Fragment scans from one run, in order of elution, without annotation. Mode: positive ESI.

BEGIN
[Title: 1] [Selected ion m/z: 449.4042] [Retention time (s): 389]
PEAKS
(405.205; 100)
(349.396; 95)
(324.331; 90)
(126.046; 88)
(343.212; 88)
(376.857; 85)
(143.881; 80)
(447.375; 72)
(413.215; 70)
(446.307; 70)
(360.992; 63)
(136.003; 62)
(259.929; 62)
(314.787; 62)
(117.068; 58)
(313.042; 58)
(413.009; 58)
(426.795; 58)
(393.375; 57)
(323.224; 55)
(413.187; 55)
(173.080; 52)
END

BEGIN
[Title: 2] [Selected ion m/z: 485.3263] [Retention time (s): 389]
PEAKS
(407.333; 100)
(420.876; 72)
(199.133; 62)
(411.233; 58)
(470.026; 54)
(99.921; 53)
(350.971; 53)
(400.699; 53)
(319.148; 51)
(418.694; 50)
(442.791; 50)
(344.888; 48)
(103.054; 45)
(296.229; 45)
(413.988; 45)
(454.076; 45)
(431.346; 44)
(456.781; 43)
(247.204; 41)
(387.223; 41)
(426.183; 39)
(339.686; 38)
END

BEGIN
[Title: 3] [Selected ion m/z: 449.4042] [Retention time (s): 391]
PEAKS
(377.271; 100)
(324.335; 89)
(408.899; 85)
(416.807; 85)
(215.140; 82)
(153.089; 75)
(389.835; 70)
(449.404; 69)
(341.235; 66)
(425.169; 66)
(375.449; 62)
(447.275; 61)
(369.152; 59)
(334.050; 56)
(383.149; 56)
(389.097; 56)
(350.912; 51)
(409.394; 49)
(443.206; 49)
(387.188; 48)
(406.171; 46)
(370.288; 41)
END

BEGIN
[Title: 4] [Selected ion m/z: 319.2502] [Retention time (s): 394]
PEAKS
(317.076; 100)
(274.132; 93)
(206.164; 87)
(265.084; 85)
(317.118; 85)
(317.023; 83)
(210.247; 78)
(282.859; 74)
END

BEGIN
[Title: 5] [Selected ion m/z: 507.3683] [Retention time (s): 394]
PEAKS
(372.167; 100)
(254.135; 94)
(99.046; 88)
(504.843; 88)
(354.058; 84)
(281.104; 82)
(444.128; 82)
(209.005; 78)
(401.134; 76)
(439.164; 76)
(433.051; 74)
(461.143; 74)
(493.347; 74)
(505.323; 72)
(411.192; 70)
(442.197; 70)
(441.172; 68)
(199.018; 66)
(429.390; 66)
(309.283; 62)
(231.975; 60)
(475.339; 56)
END

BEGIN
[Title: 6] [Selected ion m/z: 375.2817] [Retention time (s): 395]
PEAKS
(312.820; 100)
(373.181; 100)
(315.168; 98)
(194.971; 95)
(201.849; 93)
(315.978; 93)
(321.724; 89)
(290.890; 82)
(373.342; 82)
(373.223; 76)
(144.986; 75)
(336.941; 73)
(324.865; 67)
(355.204; 67)
(281.945; 65)
(331.911; 62)
(373.769; 53)
(250.267; 40)
(282.962; 18)
(252.934; 9)
(334.214; 9)
END

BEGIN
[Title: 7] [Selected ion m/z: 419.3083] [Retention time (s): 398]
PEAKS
(416.358; 100)
(397.245; 86)
(372.916; 84)
(253.127; 83)
(150.025; 73)
(151.111; 71)
(99.044; 70)
(283.270; 68)
(142.087; 67)
(199.094; 63)
(217.103; 63)
(308.967; 57)
(339.294; 56)
(417.214; 56)
(349.910; 54)
(397.788; 54)
(417.380; 52)
(381.231; 44)
(100.076; 43)
(284.259; 41)
(353.044; 40)
(133.085; 38)
END

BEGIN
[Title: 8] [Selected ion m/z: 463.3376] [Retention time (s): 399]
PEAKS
(423.210; 100)
(200.007; 78)
(232.165; 78)
(361.208; 76)
(339.187; 74)
(425.335; 74)
(237.051; 72)
(461.510; 72)
(385.056; 71)
(345.183; 67)
(352.173; 67)
(363.890; 67)
(413.244; 67)
(175.998; 66)
(339.121; 62)
(419.212; 62)
(420.214; 62)
(441.167; 60)
(449.187; 60)
(276.995; 57)
(223.063; 52)
(364.924; 52)
END

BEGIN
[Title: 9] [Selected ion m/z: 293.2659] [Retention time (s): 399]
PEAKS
(160.135; 100)
(222.114; 22)
(99.047; 21)
(142.129; 21)
(116.036; 20)
(158.121; 20)
(237.137; 18)
(149.146; 17)
(181.071; 17)
(146.119; 16)
(284.256; 16)
(224.963; 15)
(181.049; 15)
(189.045; 13)
(273.206; 12)
(161.143; 10)
(250.881; 10)
(149.896; 9)
(174.867; 9)
(259.861; 7)
END

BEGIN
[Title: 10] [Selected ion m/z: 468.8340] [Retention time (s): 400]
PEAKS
(465.833; 100)
(144.079; 86)
(194.144; 83)
(151.956; 76)
(325.676; 76)
(351.717; 76)
(384.221; 76)
(328.072; 71)
(431.234; 71)
(457.811; 69)
(461.249; 68)
(275.197; 66)
(374.212; 66)
(375.838; 66)
(415.232; 66)
(425.214; 64)
(466.215; 63)
(455.484; 61)
(105.102; 59)
(394.892; 59)
(466.387; 59)
(467.328; 59)
END

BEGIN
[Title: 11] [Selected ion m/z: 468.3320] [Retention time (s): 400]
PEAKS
(465.803; 100)
(465.299; 97)
(199.130; 83)
(413.790; 76)
(362.252; 69)
(466.718; 67)
(384.233; 63)
(123.123; 60)
(368.105; 60)
(418.910; 60)
(309.275; 59)
(441.950; 57)
(380.967; 50)
(211.041; 46)
(466.005; 41)
(175.030; 40)
(308.862; 36)
(422.248; 34)
(366.823; 27)
(396.428; 17)
(411.195; 13)
(94.120; 7)
END

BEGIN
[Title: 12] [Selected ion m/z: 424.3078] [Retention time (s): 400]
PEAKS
(324.329; 100)
(139.034; 89)
(117.100; 81)
(346.190; 80)
(328.833; 77)
(406.175; 77)
(401.205; 75)
(203.862; 73)
(413.774; 73)
(200.912; 69)
(342.659; 69)
(329.071; 64)
(356.917; 64)
(399.290; 63)
(409.245; 63)
(129.055; 61)
(422.269; 61)
(189.108; 59)
(144.132; 56)
(209.958; 56)
(211.087; 56)
(257.742; 56)
END

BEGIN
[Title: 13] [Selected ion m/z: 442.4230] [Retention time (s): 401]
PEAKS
(309.288; 100)
(352.188; 94)
(435.784; 92)
(218.930; 89)
(329.288; 89)
(121.099; 82)
(201.875; 81)
(432.819; 79)
(355.159; 76)
(400.193; 76)
(397.887; 74)
(229.140; 73)
(400.153; 71)
(157.062; 68)
(384.194; 68)
(425.362; 66)
(168.110; 65)
(303.077; 65)
(425.218; 65)
(164.852; 63)
(385.177; 61)
(439.310; 61)
END

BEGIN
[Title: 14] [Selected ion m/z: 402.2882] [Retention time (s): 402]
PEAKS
(399.311; 100)
(115.964; 98)
(399.247; 96)
(298.312; 77)
(176.913; 74)
(320.935; 74)
(177.111; 72)
(340.960; 72)
(344.223; 70)
(400.269; 70)
(400.309; 70)
(230.132; 63)
(217.082; 51)
(316.920; 49)
(244.841; 44)
(376.151; 44)
(125.981; 39)
(244.063; 39)
(330.206; 39)
(228.222; 37)
END

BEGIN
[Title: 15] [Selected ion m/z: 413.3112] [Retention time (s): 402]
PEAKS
(380.241; 100)
(260.899; 69)
(329.187; 65)
(312.993; 59)
(390.213; 58)
(132.102; 55)
(398.229; 51)
(388.223; 49)
(411.345; 49)
(361.238; 45)
(143.109; 42)
(343.231; 42)
(221.023; 41)
(291.270; 40)
(134.917; 39)
(216.075; 39)
(411.208; 38)
(411.304; 38)
(293.810; 32)
(309.233; 32)
(376.197; 32)
(411.147; 32)
END

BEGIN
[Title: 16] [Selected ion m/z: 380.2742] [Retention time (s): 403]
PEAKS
(189.095; 100)
(273.140; 100)
(127.037; 96)
(291.165; 83)
(369.255; 83)
(212.936; 73)
(341.949; 73)
(324.198; 71)
(349.378; 71)
(261.059; 69)
(133.099; 58)
(378.195; 58)
(378.307; 33)
(221.023; 27)
END

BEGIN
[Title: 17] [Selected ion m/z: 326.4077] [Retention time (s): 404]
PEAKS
(286.284; 100)
(88.017; 88)
(186.227; 81)
(267.301; 80)
(263.105; 70)
(267.874; 58)
(155.095; 56)
(190.866; 55)
(135.011; 53)
(267.279; 52)
(142.006; 50)
(285.279; 50)
(152.924; 44)
(304.867; 44)
(240.119; 39)
(303.288; 38)
(310.852; 38)
(97.908; 36)
(287.044; 20)
(291.844; 19)
END

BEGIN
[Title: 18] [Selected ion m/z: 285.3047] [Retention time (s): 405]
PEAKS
(211.125; 100)
(271.105; 92)
(97.104; 88)
(113.063; 87)
(265.907; 83)
(194.868; 81)
(95.087; 77)
(259.034; 77)
(181.993; 71)
(242.979; 60)
(265.256; 58)
(283.133; 58)
(283.267; 58)
(237.894; 42)
END

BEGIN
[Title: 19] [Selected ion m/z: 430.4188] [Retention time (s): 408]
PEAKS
(311.293; 100)
(428.374; 21)
(107.091; 15)
(312.294; 13)
(144.885; 12)
(427.013; 12)
(428.277; 12)
(189.084; 11)
(251.859; 11)
(425.079; 11)
(256.877; 11)
(133.085; 11)
(304.156; 11)
(424.136; 10)
(109.102; 10)
(226.952; 10)
(369.071; 10)
(259.948; 9)
(428.413; 9)
(161.198; 9)
(378.400; 9)
(411.244; 9)
END

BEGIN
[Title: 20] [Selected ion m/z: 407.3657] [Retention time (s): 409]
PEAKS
(177.106; 100)
(123.081; 76)
(125.134; 72)
(239.146; 72)
(325.177; 69)
(341.279; 66)
(301.268; 65)
(90.978; 64)
(228.905; 64)
(221.137; 58)
(270.990; 58)
(127.145; 57)
(325.148; 55)
(391.353; 50)
(245.068; 46)
(342.254; 46)
(365.262; 46)
(294.137; 42)
(229.212; 39)
(241.159; 36)
(257.257; 36)
(295.185; 35)
END

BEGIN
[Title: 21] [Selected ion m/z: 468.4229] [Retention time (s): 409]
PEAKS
(451.358; 100)
(174.034; 79)
(258.250; 74)
(465.283; 70)
(136.923; 54)
(289.202; 54)
(385.169; 53)
(427.194; 53)
(318.995; 52)
(260.853; 51)
(291.190; 51)
(378.264; 49)
(177.111; 48)
(213.098; 48)
(284.179; 48)
(407.342; 47)
(257.729; 46)
(380.190; 44)
(347.138; 42)
(388.186; 41)
(401.918; 41)
(301.282; 40)
END

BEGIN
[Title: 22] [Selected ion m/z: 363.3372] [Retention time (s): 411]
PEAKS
(133.084; 100)
(195.121; 78)
(196.134; 40)
(117.096; 39)
(177.118; 36)
(275.256; 34)
(232.074; 33)
(140.962; 32)
(163.867; 31)
(330.662; 31)
(161.983; 29)
(228.126; 29)
(330.163; 29)
(208.916; 28)
(258.246; 26)
(361.363; 24)
(281.237; 23)
(279.139; 23)
(297.237; 22)
(305.260; 22)
(166.155; 20)
(258.270; 20)
END

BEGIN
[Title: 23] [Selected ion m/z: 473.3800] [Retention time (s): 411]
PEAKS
(205.017; 100)
(466.822; 95)
(471.287; 95)
(471.356; 95)
(371.185; 93)
(467.876; 88)
(369.220; 86)
(413.215; 86)
(162.985; 81)
(331.196; 81)
(471.187; 81)
(411.155; 78)
(436.798; 74)
(223.164; 72)
(415.171; 67)
(395.189; 66)
(271.161; 64)
(344.873; 64)
(183.926; 62)
(385.173; 62)
(165.034; 60)
(454.199; 60)
END

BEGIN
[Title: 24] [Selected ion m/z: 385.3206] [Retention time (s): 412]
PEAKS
(383.188; 100)
(332.209; 42)
(340.409; 42)
(275.947; 41)
(321.863; 38)
(168.883; 35)
(383.317; 35)
(227.066; 33)
(284.269; 31)
(329.220; 31)
(361.246; 30)
(186.080; 29)
(379.411; 28)
(369.293; 27)
(319.860; 25)
(383.267; 24)
(129.060; 13)
(383.230; 13)
(382.347; 12)
END

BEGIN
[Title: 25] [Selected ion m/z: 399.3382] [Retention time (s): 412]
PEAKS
(330.213; 100)
(145.065; 92)
(353.350; 92)
(259.249; 86)
(282.246; 86)
(397.222; 86)
(175.091; 84)
(330.980; 80)
(355.880; 78)
(294.158; 71)
(237.076; 57)
END

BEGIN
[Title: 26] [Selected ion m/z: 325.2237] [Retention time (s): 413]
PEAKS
(201.188; 100)
(139.111; 87)
(267.192; 84)
(305.212; 84)
(323.246; 84)
(168.100; 82)
(188.895; 82)
(183.058; 78)
(233.185; 76)
(307.898; 75)
(187.184; 73)
(285.283; 73)
(98.984; 65)
(323.153; 64)
(180.148; 60)
(267.268; 58)
(101.060; 56)
(221.144; 56)
(273.111; 47)
(229.014; 38)
(264.136; 29)
END

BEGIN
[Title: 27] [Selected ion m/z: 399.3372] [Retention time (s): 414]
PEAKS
(311.294; 100)
(312.310; 89)
(397.733; 84)
(191.172; 82)
(253.159; 72)
(346.983; 70)
(197.038; 69)
(362.158; 69)
(361.843; 67)
(227.057; 62)
(384.990; 61)
(184.136; 57)
(315.034; 57)
(381.188; 56)
(306.081; 52)
(125.063; 51)
(355.891; 49)
(379.900; 48)
(337.193; 36)
END

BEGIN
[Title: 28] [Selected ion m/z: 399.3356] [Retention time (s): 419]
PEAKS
(389.281; 100)
(234.960; 96)
(369.714; 95)
(313.302; 85)
(316.997; 85)
(397.268; 82)
(325.874; 78)
(311.292; 76)
(397.308; 71)
(130.997; 65)
(303.323; 65)
(340.684; 64)
(397.237; 62)
(262.911; 60)
(380.396; 60)
(135.007; 58)
(357.846; 58)
(357.157; 55)
(329.230; 51)
(354.931; 51)
(312.289; 49)
(384.381; 47)
END

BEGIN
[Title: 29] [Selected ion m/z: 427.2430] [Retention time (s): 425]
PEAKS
(425.281; 100)
(237.977; 93)
(329.263; 86)
(322.009; 82)
(425.333; 79)
(336.864; 68)
(387.273; 66)
(297.858; 64)
(411.227; 64)
(388.171; 63)
(425.360; 63)
(385.208; 57)
(424.185; 57)
(369.278; 54)
(415.082; 54)
(385.318; 52)
(411.353; 52)
(202.809; 50)
(425.206; 46)
(202.829; 39)
(423.144; 39)
(316.095; 38)
END

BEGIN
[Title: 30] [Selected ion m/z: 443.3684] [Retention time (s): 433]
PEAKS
(386.013; 100)
(397.197; 88)
(359.025; 83)
(403.344; 75)
(202.041; 71)
(115.953; 68)
(311.308; 68)
(231.217; 65)
(342.022; 63)
(441.255; 60)
(306.963; 58)
(293.063; 57)
(377.000; 57)
(426.392; 57)
(182.219; 54)
(187.996; 54)
(242.939; 54)
(341.014; 54)
(312.257; 52)
(311.255; 51)
(430.074; 51)
(425.218; 48)
END

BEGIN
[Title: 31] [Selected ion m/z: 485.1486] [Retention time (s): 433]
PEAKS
(155.104; 100)
(370.161; 87)
(339.920; 81)
(477.854; 75)
(311.768; 73)
(378.172; 73)
(417.876; 73)
(426.323; 73)
(401.201; 71)
(483.276; 71)
(285.162; 69)
(175.114; 67)
(482.323; 67)
(351.911; 63)
(403.240; 63)
(447.337; 63)
(332.180; 62)
(407.202; 56)
(483.377; 52)
(338.341; 50)
(483.228; 48)
(391.854; 46)
END

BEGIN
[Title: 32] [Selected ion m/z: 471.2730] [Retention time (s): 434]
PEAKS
(360.138; 100)
(129.990; 78)
(432.012; 78)
(401.292; 76)
(404.328; 75)
(311.298; 71)
(453.363; 71)
(412.366; 69)
(420.908; 69)
(438.284; 69)
(469.388; 68)
(217.963; 64)
(469.293; 64)
(203.180; 63)
(270.981; 63)
(414.272; 58)
(199.066; 54)
(201.945; 54)
(411.195; 54)
(292.896; 47)
(293.066; 47)
(377.862; 47)
END

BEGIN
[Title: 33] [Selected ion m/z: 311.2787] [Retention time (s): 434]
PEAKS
(309.121; 100)
(295.209; 72)
(309.233; 67)
(272.877; 66)
(132.938; 56)
(236.834; 56)
(298.862; 53)
(182.961; 41)
(163.147; 17)
(297.326; 8)
END

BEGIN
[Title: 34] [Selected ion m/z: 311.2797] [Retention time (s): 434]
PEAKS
(93.034; 100)
(201.863; 100)
(279.838; 96)
(309.129; 91)
(135.108; 89)
(125.132; 87)
(228.965; 82)
(259.865; 76)
(117.969; 64)
(290.945; 60)
(267.982; 58)
(244.188; 51)
(207.859; 11)
END

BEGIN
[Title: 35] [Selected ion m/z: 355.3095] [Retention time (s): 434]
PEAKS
(338.339; 100)
(339.340; 45)
(331.303; 35)
(313.292; 33)
(353.227; 27)
(295.705; 26)
(327.193; 26)
(303.299; 25)
(142.127; 24)
(226.214; 24)
(260.924; 22)
(146.984; 20)
(133.090; 20)
(247.013; 19)
(321.315; 19)
(198.185; 18)
(346.690; 18)
(353.361; 18)
(304.294; 18)
(332.302; 18)
(353.260; 18)
(353.301; 18)
END

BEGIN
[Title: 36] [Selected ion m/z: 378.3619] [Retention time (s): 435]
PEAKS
(174.938; 100)
(177.108; 80)
(228.258; 80)
(258.868; 78)
(311.017; 72)
(158.970; 68)
(289.151; 66)
(372.313; 44)
(373.385; 34)
(321.235; 30)
(375.348; 30)
(375.884; 30)
(336.199; 28)
(107.068; 16)
END

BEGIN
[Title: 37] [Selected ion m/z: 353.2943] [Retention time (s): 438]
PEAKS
(338.343; 100)
(313.295; 46)
(321.311; 41)
(167.183; 28)
(332.307; 27)
(351.288; 27)
(268.257; 26)
(198.185; 25)
(278.966; 23)
(147.090; 20)
(209.172; 20)
(326.650; 20)
(107.881; 20)
(297.223; 19)
(303.292; 19)
(142.156; 18)
(295.274; 17)
(314.293; 17)
(237.223; 16)
(339.359; 16)
(351.239; 14)
(328.913; 12)
END

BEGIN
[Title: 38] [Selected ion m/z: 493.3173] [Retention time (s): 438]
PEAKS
(413.319; 100)
(491.249; 51)
(207.879; 50)
(210.123; 43)
(240.042; 42)
(460.284; 42)
(409.164; 41)
(413.361; 41)
(188.105; 39)
(258.167; 38)
(468.280; 38)
(442.887; 35)
(224.036; 34)
(459.695; 33)
(459.426; 31)
(378.338; 30)
(415.328; 30)
(460.809; 30)
(197.178; 28)
(288.925; 27)
(491.104; 27)
(408.951; 27)
END

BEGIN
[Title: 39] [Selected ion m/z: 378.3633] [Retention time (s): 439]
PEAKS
(335.164; 100)
(349.980; 98)
(313.193; 94)
(173.030; 90)
(296.257; 77)
(376.298; 77)
(335.291; 75)
(363.894; 75)
(364.186; 75)
(293.175; 71)
(298.078; 69)
(136.986; 60)
(353.268; 52)
(323.203; 48)
(315.815; 27)
END

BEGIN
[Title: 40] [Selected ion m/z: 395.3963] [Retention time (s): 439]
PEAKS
(393.201; 100)
(335.321; 72)
(278.302; 56)
(229.044; 54)
(129.981; 53)
(97.104; 52)
(149.097; 52)
(243.069; 52)
(328.815; 52)
(148.117; 51)
(353.294; 51)
(105.072; 48)
(252.839; 48)
(325.281; 48)
(372.893; 46)
(196.112; 44)
(296.921; 41)
(354.177; 41)
(165.013; 39)
(300.978; 39)
(338.865; 38)
(157.101; 30)
END

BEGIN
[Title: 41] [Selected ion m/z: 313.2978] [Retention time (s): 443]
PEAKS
(280.194; 100)
(311.163; 91)
(280.240; 72)
(123.077; 59)
(290.096; 59)
(93.047; 56)
(107.965; 54)
(239.256; 54)
(161.090; 53)
(311.259; 50)
(241.029; 49)
(281.047; 38)
(181.151; 31)
(308.953; 26)
END

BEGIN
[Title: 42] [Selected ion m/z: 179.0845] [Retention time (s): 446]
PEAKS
(161.062; 100)
(162.071; 31)
(130.952; 29)
(115.961; 27)
(133.064; 27)
(91.054; 26)
(122.098; 25)
(158.958; 25)
(159.960; 24)
(97.024; 18)
END

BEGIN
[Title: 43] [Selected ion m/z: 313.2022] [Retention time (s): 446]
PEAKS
(278.132; 100)
(107.972; 98)
(254.957; 85)
(311.157; 82)
(195.931; 75)
(135.007; 70)
(279.119; 66)
(311.252; 66)
(161.100; 57)
(185.083; 51)
(272.164; 28)
END

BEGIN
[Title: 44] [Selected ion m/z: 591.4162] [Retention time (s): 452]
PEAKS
(589.425; 100)
(554.441; 69)
(559.184; 62)
(565.025; 61)
(537.904; 60)
(383.215; 57)
(221.135; 55)
(226.954; 54)
(538.107; 53)
(232.126; 52)
(589.590; 50)
(478.550; 47)
(281.224; 46)
(177.116; 45)
(487.134; 45)
(555.355; 44)
(588.228; 44)
(588.378; 44)
(564.022; 41)
(211.122; 40)
(270.987; 40)
(510.227; 39)
END

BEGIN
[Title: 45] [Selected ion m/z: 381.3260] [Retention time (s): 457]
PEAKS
(298.161; 100)
(378.253; 95)
(137.133; 90)
(379.281; 90)
(213.125; 84)
(113.034; 76)
(134.136; 71)
(135.003; 69)
(202.871; 64)
(379.331; 60)
(155.011; 57)
(358.810; 57)
(371.246; 57)
(205.077; 55)
(159.201; 50)
(377.205; 50)
(229.038; 47)
END

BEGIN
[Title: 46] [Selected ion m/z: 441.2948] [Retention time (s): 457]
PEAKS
(193.047; 100)
(373.977; 90)
(284.225; 82)
(235.913; 79)
(354.912; 77)
(398.134; 73)
(199.088; 71)
(381.288; 71)
(438.342; 63)
(249.861; 61)
(325.245; 55)
(439.339; 53)
(135.118; 52)
(231.172; 52)
(406.339; 52)
(411.126; 50)
(382.293; 47)
(429.835; 45)
(354.020; 44)
(439.209; 44)
(377.224; 35)
(133.103; 29)
END

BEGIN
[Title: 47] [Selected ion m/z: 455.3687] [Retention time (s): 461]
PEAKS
(453.288; 100)
(233.912; 90)
(413.252; 90)
(413.337; 90)
(367.346; 86)
(315.225; 84)
(295.856; 82)
(200.952; 78)
(369.336; 78)
(452.771; 78)
(418.727; 76)
(423.284; 76)
(240.162; 71)
(284.179; 69)
(382.332; 67)
(409.914; 65)
(329.209; 57)
(453.229; 57)
(453.318; 57)
(347.150; 49)
(436.370; 45)
(413.133; 10)
END

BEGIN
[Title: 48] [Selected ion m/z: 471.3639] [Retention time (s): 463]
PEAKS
(469.385; 100)
(338.140; 82)
(161.057; 81)
(376.920; 81)
(426.899; 77)
(363.792; 74)
(196.132; 69)
(358.762; 66)
(226.953; 65)
(303.989; 65)
(411.393; 65)
(413.260; 63)
(350.938; 61)
(468.221; 61)
(380.199; 56)
(293.274; 55)
(431.235; 53)
(468.333; 52)
(426.734; 47)
(339.323; 45)
(302.243; 39)
(469.280; 24)
END

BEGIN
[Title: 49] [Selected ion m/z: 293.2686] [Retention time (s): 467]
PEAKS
(160.134; 100)
(273.227; 62)
(163.086; 32)
(161.138; 28)
(189.122; 28)
(217.904; 28)
(133.067; 27)
(122.101; 25)
(143.125; 23)
(113.975; 20)
(257.200; 19)
(291.135; 18)
(276.876; 17)
(198.909; 16)
(179.095; 6)
END

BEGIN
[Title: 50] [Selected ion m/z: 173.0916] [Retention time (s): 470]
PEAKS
(113.964; 100)
(121.394; 100)
(124.871; 96)
END

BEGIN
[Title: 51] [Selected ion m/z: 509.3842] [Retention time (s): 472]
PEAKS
(507.330; 100)
(166.089; 75)
(285.166; 65)
(421.268; 65)
(489.373; 61)
(325.260; 60)
(286.903; 58)
(473.185; 58)
(249.182; 57)
(429.910; 57)
(270.975; 56)
(277.784; 56)
(309.167; 56)
(133.085; 55)
(315.225; 53)
(177.119; 52)
(307.874; 51)
(391.850; 47)
(507.794; 45)
(445.895; 44)
(265.966; 43)
(493.413; 43)
END

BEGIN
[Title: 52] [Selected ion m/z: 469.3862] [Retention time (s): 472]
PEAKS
(159.116; 100)
(467.286; 98)
(130.925; 90)
(327.143; 88)
(117.933; 84)
(292.103; 84)
(417.804; 84)
(351.882; 78)
(315.218; 76)
(459.844; 72)
(466.336; 72)
(429.221; 68)
(312.141; 66)
(315.059; 66)
(293.799; 62)
(401.931; 58)
(301.324; 54)
(381.146; 52)
(167.984; 50)
(283.780; 50)
(465.057; 42)
(466.818; 32)
END

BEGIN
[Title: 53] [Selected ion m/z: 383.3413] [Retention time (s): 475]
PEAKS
(381.299; 100)
(338.343; 65)
(306.918; 20)
(339.341; 19)
(202.823; 18)
(163.107; 18)
(143.826; 17)
(334.928; 16)
(317.136; 16)
(349.029; 16)
(181.117; 15)
(332.663; 15)
(371.411; 15)
(100.926; 14)
(306.866; 14)
(316.007; 14)
(336.160; 14)
(381.205; 14)
(375.854; 14)
(379.935; 14)
(299.889; 13)
(316.099; 13)
END

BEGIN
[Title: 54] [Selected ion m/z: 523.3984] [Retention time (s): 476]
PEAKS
(311.304; 100)
(188.103; 72)
(177.122; 62)
(320.864; 61)
(343.758; 60)
(105.068; 58)
(140.934; 56)
(418.170; 55)
(286.195; 53)
(229.927; 49)
(339.184; 48)
(388.846; 45)
(263.264; 44)
(381.352; 44)
(507.364; 44)
(382.733; 41)
(348.423; 40)
(521.073; 40)
(280.264; 39)
(520.124; 39)
(389.231; 37)
(516.821; 36)
END

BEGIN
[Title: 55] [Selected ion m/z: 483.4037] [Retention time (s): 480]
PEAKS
(481.259; 100)
(452.320; 98)
(143.111; 90)
(469.371; 81)
(479.352; 81)
(227.123; 79)
(307.703; 79)
(155.105; 78)
(313.814; 75)
(331.165; 70)
(369.890; 67)
(481.307; 67)
(481.809; 67)
(189.111; 65)
(481.292; 65)
(415.184; 63)
(289.135; 62)
(289.998; 60)
(107.084; 59)
(452.799; 57)
(239.236; 56)
(441.310; 54)
END

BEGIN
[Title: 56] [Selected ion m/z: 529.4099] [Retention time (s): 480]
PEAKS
(346.153; 100)
(313.270; 78)
(483.373; 76)
(406.251; 75)
(527.379; 71)
(381.298; 67)
(245.131; 65)
(491.536; 65)
(206.945; 63)
(265.960; 63)
(490.866; 63)
(487.336; 57)
(526.362; 57)
(373.212; 56)
(269.186; 54)
(487.205; 54)
(526.297; 54)
(523.483; 52)
(323.221; 48)
(356.887; 46)
(395.288; 46)
(527.323; 46)
END

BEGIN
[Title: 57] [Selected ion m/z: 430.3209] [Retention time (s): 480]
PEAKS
(382.776; 100)
(129.986; 92)
(209.040; 92)
(427.337; 89)
(175.943; 87)
(226.956; 82)
(419.310; 79)
(428.310; 79)
(294.940; 77)
(388.261; 72)
(247.042; 70)
(419.041; 70)
(312.292; 67)
(428.718; 64)
(412.342; 59)
(387.294; 57)
(413.216; 57)
(387.203; 56)
(307.165; 54)
(391.885; 51)
(310.719; 49)
(353.302; 49)
END

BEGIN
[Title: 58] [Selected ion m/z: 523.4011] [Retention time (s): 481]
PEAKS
(521.364; 100)
(381.300; 74)
(315.048; 51)
(250.973; 49)
(137.996; 48)
(489.927; 48)
(305.076; 47)
(408.219; 47)
(211.825; 46)
(390.142; 45)
(481.345; 43)
(521.040; 43)
(164.066; 42)
(165.927; 42)
(417.315; 40)
(382.289; 39)
(162.903; 38)
(227.192; 38)
(407.190; 38)
(515.853; 38)
(464.451; 37)
(521.190; 36)
END

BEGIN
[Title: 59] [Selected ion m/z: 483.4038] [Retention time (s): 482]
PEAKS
(481.251; 100)
(443.266; 76)
(452.310; 70)
(479.552; 68)
(464.876; 65)
(265.963; 63)
(408.331; 63)
(427.351; 61)
(444.291; 60)
(369.293; 58)
(381.305; 58)
(317.671; 54)
(397.269; 54)
(481.311; 54)
(341.228; 52)
(273.183; 49)
(381.760; 48)
(323.229; 44)
(428.318; 43)
(435.269; 43)
(445.374; 43)
(481.812; 42)
END

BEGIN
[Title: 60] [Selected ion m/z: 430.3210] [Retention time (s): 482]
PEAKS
(226.953; 100)
(428.351; 65)
(387.268; 53)
(139.076; 51)
(428.248; 51)
(307.169; 49)
(146.023; 48)
(228.956; 47)
(209.132; 45)
(399.254; 45)
(389.399; 44)
(409.220; 44)
(167.139; 44)
(388.277; 44)
(397.229; 44)
(257.864; 40)
(353.310; 37)
(427.351; 35)
(149.102; 34)
(428.307; 32)
(427.278; 25)
(293.987; 24)
END

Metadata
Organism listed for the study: Homo sapiens
Mass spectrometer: maXis
Study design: Skin swabs from many body sites of two healthy volunteers were analysed by LC-MS/MS to map the molecular composition of the skin surface in 3D. Beauty products used by the subjects and blanks are also included.
Title: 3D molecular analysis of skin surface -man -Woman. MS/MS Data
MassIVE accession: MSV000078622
